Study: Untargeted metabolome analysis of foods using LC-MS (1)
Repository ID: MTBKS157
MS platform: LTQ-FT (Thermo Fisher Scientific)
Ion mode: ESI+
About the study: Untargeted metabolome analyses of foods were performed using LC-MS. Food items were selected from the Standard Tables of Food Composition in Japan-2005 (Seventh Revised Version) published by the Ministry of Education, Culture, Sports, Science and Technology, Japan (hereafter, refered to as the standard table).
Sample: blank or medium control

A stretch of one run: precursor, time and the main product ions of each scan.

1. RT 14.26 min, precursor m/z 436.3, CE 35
LARGE (>25%)	391.0
SMALL (<5%)	374.3 279.1 418.5

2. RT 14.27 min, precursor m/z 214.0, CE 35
LARGE (>25%)	172.9
MEDIUM (5-25%)	196.0 157.9
SMALL (<5%)	197.1

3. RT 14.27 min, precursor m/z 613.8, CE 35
LARGE (>25%)	540.0 613.9 608.7 405.8 588.7

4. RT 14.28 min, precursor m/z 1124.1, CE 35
LARGE (>25%)	880.1

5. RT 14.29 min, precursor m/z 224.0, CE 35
LARGE (>25%)	183.0 167.8
MEDIUM (5-25%)	162.2 207.0 185.7
SMALL (<5%)	196.0

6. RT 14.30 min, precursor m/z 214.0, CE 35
LARGE (>25%)	172.8
MEDIUM (5-25%)	196.1 158.0
SMALL (<5%)	192.3

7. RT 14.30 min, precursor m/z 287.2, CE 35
LARGE (>25%)	269.3 227.3 198.9 215.1
MEDIUM (5-25%)	185.0 224.9 235.3 124.9 267.0 161.0 211.0 245.0 223.0 147.0 183.3
SMALL (<5%)	217.1

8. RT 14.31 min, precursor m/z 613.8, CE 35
LARGE (>25%)	603.2 604.6 594.9 541.6
MEDIUM (5-25%)	572.4 570.9 584.8

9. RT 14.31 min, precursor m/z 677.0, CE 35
LARGE (>25%)	353.1 630.6 459.6

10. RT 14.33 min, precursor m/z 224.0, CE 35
LARGE (>25%)	182.9 207.1
MEDIUM (5-25%)	208.0 200.8 180.0 192.2
SMALL (<5%)	178.2 167.9 159.4 193.3 209.9

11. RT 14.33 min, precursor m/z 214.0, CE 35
LARGE (>25%)	172.9
MEDIUM (5-25%)	196.0
SMALL (<5%)	158.0 197.2

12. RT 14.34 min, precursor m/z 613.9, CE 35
LARGE (>25%)	206.5 502.0 595.9

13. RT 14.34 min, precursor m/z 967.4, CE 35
LARGE (>25%)	923.8 756.6 967.1
MEDIUM (5-25%)	636.3

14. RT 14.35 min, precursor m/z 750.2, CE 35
LARGE (>25%)	703.6

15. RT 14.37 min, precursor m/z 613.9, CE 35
LARGE (>25%)	591.0 596.6 556.7 592.8 573.1 600.7
MEDIUM (5-25%)	281.0 486.2 517.9 604.5 585.6

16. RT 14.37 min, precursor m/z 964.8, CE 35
LARGE (>25%)	896.1 946.8 773.1

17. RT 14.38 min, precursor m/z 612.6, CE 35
LARGE (>25%)	602.8 600.1
MEDIUM (5-25%)	283.3 595.0 590.0

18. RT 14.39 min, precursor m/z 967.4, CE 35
LARGE (>25%)	949.3 967.6 331.0 897.0 813.2

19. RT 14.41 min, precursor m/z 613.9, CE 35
LARGE (>25%)	595.1 575.9 596.8 561.0 573.3
MEDIUM (5-25%)	567.4 595.9 398.7

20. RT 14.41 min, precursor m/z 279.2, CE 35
LARGE (>25%)	204.8
MEDIUM (5-25%)	260.9 166.9 149.0
SMALL (<5%)	247.5 190.9 183.0 231.0 175.1 240.9

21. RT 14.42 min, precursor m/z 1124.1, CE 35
LARGE (>25%)	992.4 971.8 976.3
MEDIUM (5-25%)	891.1

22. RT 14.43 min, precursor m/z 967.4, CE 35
LARGE (>25%)	842.1

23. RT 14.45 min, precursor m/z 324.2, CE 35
LARGE (>25%)	268.2
SMALL (<5%)	212.1

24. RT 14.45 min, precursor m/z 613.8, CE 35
LARGE (>25%)	582.4 572.9

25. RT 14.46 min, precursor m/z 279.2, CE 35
LARGE (>25%)	204.9
MEDIUM (5-25%)	166.9 261.0 148.8
SMALL (<5%)	223.0

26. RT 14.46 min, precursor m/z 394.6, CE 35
LARGE (>25%)	353.4 382.7 376.9 349.1
MEDIUM (5-25%)	296.1

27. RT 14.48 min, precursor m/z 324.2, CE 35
LARGE (>25%)	268.2

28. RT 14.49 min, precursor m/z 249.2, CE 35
LARGE (>25%)	172.9
MEDIUM (5-25%)	114.9 117.0 174.8 114.2 100.9
SMALL (<5%)	230.8 190.9

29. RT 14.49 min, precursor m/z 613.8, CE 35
LARGE (>25%)	577.9 524.0
MEDIUM (5-25%)	353.3 595.8 488.0

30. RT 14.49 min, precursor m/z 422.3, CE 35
LARGE (>25%)	391.1
MEDIUM (5-25%)	377.2 405.2 390.0 381.1
SMALL (<5%)	399.7 408.1 375.9 332.0 136.1 350.3
